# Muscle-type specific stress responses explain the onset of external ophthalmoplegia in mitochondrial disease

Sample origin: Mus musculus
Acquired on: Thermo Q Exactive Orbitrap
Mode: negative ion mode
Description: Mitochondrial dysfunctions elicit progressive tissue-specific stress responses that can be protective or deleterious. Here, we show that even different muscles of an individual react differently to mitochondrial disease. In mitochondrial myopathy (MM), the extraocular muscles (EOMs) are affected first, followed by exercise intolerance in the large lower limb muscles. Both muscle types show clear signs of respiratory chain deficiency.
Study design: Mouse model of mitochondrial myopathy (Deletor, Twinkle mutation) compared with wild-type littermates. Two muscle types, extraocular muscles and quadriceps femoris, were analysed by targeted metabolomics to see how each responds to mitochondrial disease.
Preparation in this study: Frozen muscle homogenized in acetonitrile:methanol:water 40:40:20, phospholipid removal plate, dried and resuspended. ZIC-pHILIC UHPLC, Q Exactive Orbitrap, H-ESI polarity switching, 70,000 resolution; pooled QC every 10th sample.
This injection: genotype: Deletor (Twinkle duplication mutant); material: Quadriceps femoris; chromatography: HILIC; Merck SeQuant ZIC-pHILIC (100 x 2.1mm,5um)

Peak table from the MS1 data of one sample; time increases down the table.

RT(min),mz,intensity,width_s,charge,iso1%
2.00,313.239,1.4e6,17,-,-
2.00,385.166,8.2e5,10,-,-
2.00,239.060,7.5e5,13,-,-
2.00,239.129,6.8e5,10,-,-
2.00,435.250,5.9e5,17,-,-
2.00,91.668,3.2e5,37,-,-
2.02,213.150,8.8e5,13,-,-
2.02,187.134,7.9e5,10,-,-
2.02,215.165,5.6e5,19,-,-
2.02,229.181,5.2e5,5,-,-
2.02,329.234,4.8e5,12,-,-
2.02,75.009,3.3e5,8,-,-
2.04,156.116,2.0e6,10,-,-
2.04,619.291,1.0e6,12,-,-
2.04,209.095,8.2e5,7,-,-
2.04,171.139,7.7e5,13,-,-
2.04,524.278,5.2e5,16,-,-
2.04,194.989,4.2e5,7,-,-
2.06,157.123,3.6e6,9,-,-
2.06,217.053,8.2e5,5,-,-
2.06,257.139,7.3e5,6,-,-
2.06,205.160,5.4e5,20,-,-
2.08,249.113,1.6e6,7,-,-
2.08,199.134,1.0e6,13,-,-
2.08,265.108,6.8e5,10,-,-
2.08,255.345,3.9e5,6,-,-
2.10,61.006,7.8e6,7,-,-
2.10,253.145,1.8e6,17,1,19
2.10,299.223,6.1e5,13,-,-
2.10,215.129,4.0e5,8,-,-
2.10,163.061,3.5e5,27,-,-
2.12,61.006,8.4e6,6,-,-
2.12,60.981,4.9e6,5,-,-
2.12,149.108,1.1e6,12,-,-
2.12,91.040,3.9e5,50,-,-
2.14,143.108,2.3e6,13,-,-
2.14,201.113,1.8e6,9,-,-
2.14,159.103,1.4e6,14,-,-
2.14,297.135,2.7e5,9,-,-
2.16,173.118,6.4e5,8,-,-
2.16,166.994,4.7e5,9,-,-
2.16,87.009,4.3e5,17,-,-
2.18,141.092,1.5e6,9,-,-
2.18,165.041,9.3e5,13,-,-
2.18,188.944,3.7e5,23,-,-
2.20,56.996,5.0e6,5,-,-
2.20,223.134,1.6e6,13,-,-
2.20,285.207,5.8e5,21,-,-
2.20,201.150,4.6e5,8,-,-
2.20,167.108,3.2e5,14,-,-
2.22,122.968,5.7e6,15,-,-
2.22,242.176,2.5e6,8,-,-
2.22,142.100,2.4e6,7,-,-
2.22,185.119,1.6e6,8,-,-
2.22,177.092,6.8e5,15,-,-
2.22,179.108,5.1e5,17,-,-
2.22,142.602,5.0e5,6,-,-
2.22,197.097,3.9e5,8,-,-
2.22,179.072,3.2e5,10,-,-
2.24,187.098,6.7e5,8,-,-
2.26,61.006,8.4e6,8,-,-
2.26,60.981,5.2e6,6,-,-
2.28,129.092,1.7e6,8,-,-
2.31,60.980,6.2e6,6,-,-
2.31,171.103,2.5e6,16,-,-
2.31,145.087,6.8e5,13,-,-
2.31,195.103,5.7e5,15,-,-
2.31,514.285,4.0e5,8,-,-
2.31,175.098,3.9e5,12,-,-
2.31,191.108,3.0e5,7,-,-
2.31,135.971,2.6e5,14,-,-
2.33,127.077,7.2e5,14,-,-
2.33,187.134,4.4e5,7,-,-
2.35,56.996,5.2e6,9,-,-
2.35,59.014,3.0e6,60,-,-
2.37,135.092,2.1e6,7,-,-
2.37,137.061,5.1e5,8,-,-
2.37,184.044,2.8e5,7,-,-
2.39,61.006,6.3e6,6,-,-
2.39,121.030,2.1e6,8,-,-
2.39,211.055,1.7e6,8,-,-
2.39,189.943,5.8e5,30,-,-
2.39,271.192,5.2e5,8,-,-
2.41,145.124,5.4e5,7,-,-
2.41,300.182,3.8e5,6,-,-
2.41,120.067,3.1e5,5,-,-
2.43,129.056,3.1e6,7,-,-
2.43,165.056,2.1e6,7,-,-
2.43,174.060,1.6e6,6,-,-
2.43,232.192,7.5e5,5,-,-
2.45,131.071,2.1e6,5,-,-
2.45,128.084,1.9e6,5,-,-
2.45,157.087,1.7e6,7,-,-
2.45,190.145,1.6e6,6,-,-
2.45,243.160,1.6e6,3,-,-
2.45,143.071,1.4e6,7,-,-
2.45,160.044,1.0e6,3,-,-
2.45,185.082,9.4e5,6,-,-
2.45,257.176,8.5e5,5,-,-
2.45,149.061,6.5e5,5,-,-
